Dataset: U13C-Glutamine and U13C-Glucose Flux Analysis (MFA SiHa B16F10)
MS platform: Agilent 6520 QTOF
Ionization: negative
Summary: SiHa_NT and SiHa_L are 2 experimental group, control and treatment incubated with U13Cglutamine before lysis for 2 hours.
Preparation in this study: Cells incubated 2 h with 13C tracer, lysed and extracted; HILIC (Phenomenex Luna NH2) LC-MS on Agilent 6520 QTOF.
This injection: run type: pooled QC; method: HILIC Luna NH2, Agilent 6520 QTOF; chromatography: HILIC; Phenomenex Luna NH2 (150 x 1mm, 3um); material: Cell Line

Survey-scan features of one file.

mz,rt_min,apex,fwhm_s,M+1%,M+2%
323.107,5.65,4.2e3,57,-,-
239.077,5.70,2.7e4,84,-,-
149.047,5.70,4.9e3,56,-,-
748.528,5.72,1.5e4,55,-,-
229.134,5.72,4.9e3,42,-,-
749.531,5.78,7.0e3,57,-,-
114.056,5.83,7.5e3,65,-,-
370.107,6.10,1.4e4,51,19,-
61.989,6.15,7.1e3,55,-,-
353.147,6.45,5.0e3,129,-,-
353.149,6.47,4.3e3,13,-,-
171.006,6.53,8.2e3,82,-,-
242.080,6.55,1.4e4,108,-,-
352.084,6.60,4.1e3,54,-,-
316.117,6.62,2.4e4,100,-,-
318.100,6.65,6.8e3,76,-,-
792.572,6.68,4.8e3,53,45,-
345.135,6.70,4.3e3,17,24,-
599.316,6.75,4.8e3,74,-,-
345.139,6.77,4.5e3,62,-,-
172.957,6.93,2.4e4,181,-,-
130.053,6.93,6.9e3,90,-,-
818.591,6.97,2.2e4,64,-,-
154.947,6.97,1.5e4,155,-,-
572.481,6.98,6.5e3,48,-,-
820.581,7.00,9.3e3,65,-,-
596.525,7.05,5.3e3,36,-,-
821.587,7.07,5.4e3,66,-,-
536.504,7.08,4.1e3,44,-,-
819.594,7.10,1.1e4,65,-,-
285.100,7.18,7.8e3,278,-,-
371.059,7.25,1.1e4,20,23,-
716.522,7.32,1.1e4,41,43,-
767.543,7.33,4.4e3,39,-,-
743.542,7.37,7.8e3,39,-,-
175.042,7.43,3.9e4,379,-,-
437.169,7.43,8.6e3,40,-,-
742.538,7.45,1.6e4,40,-,-
766.539,7.45,9.2e3,39,-,-
406.155,7.48,6.2e3,72,33,-
844.607,7.50,7.3e3,65,-,-
211.077,7.52,4.6e3,93,-,-
207.069,7.53,2.2e4,377,-,-
996.010,7.57,6.8e3,361,-,-
392.137,7.58,7.3e3,64,-,-
832.513,7.60,4.3e3,21,59,-
242.175,7.65,7.4e4,21,14,2
383.121,7.65,5.7e3,54,28,-
202.048,7.67,4.5e3,62,-,-
808.512,7.73,6.9e3,22,52,-
834.528,7.77,2.5e4,27,53,-
192.065,7.83,1.7e4,23,-,-
176.042,7.98,8.0e3,123,-,-
784.512,8.02,4.4e3,28,-,-
836.543,8.05,1.9e4,37,54,-
758.496,8.10,1.1e4,25,46,-
810.528,8.10,8.6e3,36,56,-
228.158,8.12,1.1e4,32,15,-
180.065,8.15,2.5e5,62,10,-
327.061,8.15,6.3e3,41,-,-
732.481,8.22,7.6e3,23,47,22
163.038,8.23,6.5e3,62,-,-
700.526,8.27,6.5e3,69,42,-
838.554,8.27,5.8e3,63,64,-
146.026,8.27,4.2e3,69,-,-
812.543,8.33,1.2e4,40,-,-
786.528,8.35,4.3e4,29,48,-
193.052,8.35,4.4e3,80,17,-
761.515,8.38,2.3e4,34,-,-
190.052,8.38,4.6e3,35,-,-
286.976,8.38,4.6e3,47,-,-
760.512,8.43,5.1e4,32,-,-
813.546,8.43,6.3e3,43,-,-
124.005,8.45,2.3e5,46,4,5
762.518,8.45,7.1e3,33,60,-
499.048,8.47,8.1e3,24,15,-
271.002,8.48,1.2e4,47,-,-
249.021,8.48,1.2e4,32,-,-
178.048,8.52,1.3e4,38,-,-
166.016,8.60,6.3e3,33,-,-
214.142,8.73,4.2e3,50,-,-
297.071,8.75,4.7e3,20,-,-
74.023,8.78,9.6e3,59,-,-
118.049,8.80,6.3e4,63,-,-
330.119,8.80,5.1e3,25,-,-
291.114,8.85,5.7e3,23,-,-
323.142,8.85,4.1e3,17,-,-
774.527,8.88,6.6e3,59,-,-
814.558,9.38,5.7e3,82,-,-
791.559,9.38,4.1e3,65,51,-
788.544,9.40,5.8e4,64,47,-
790.555,9.45,9.4e3,65,-,-
208.039,9.47,5.4e3,57,-,-
131.080,9.47,5.1e3,60,-,-
174.086,9.50,6.8e3,58,-,-
780.566,9.52,4.5e3,82,-,-
132.066,9.60,1.8e4,70,-,-
133.050,9.63,6.8e3,75,-,-
150.077,9.65,2.6e5,66,-,-
145.060,9.65,3.2e4,68,10,4
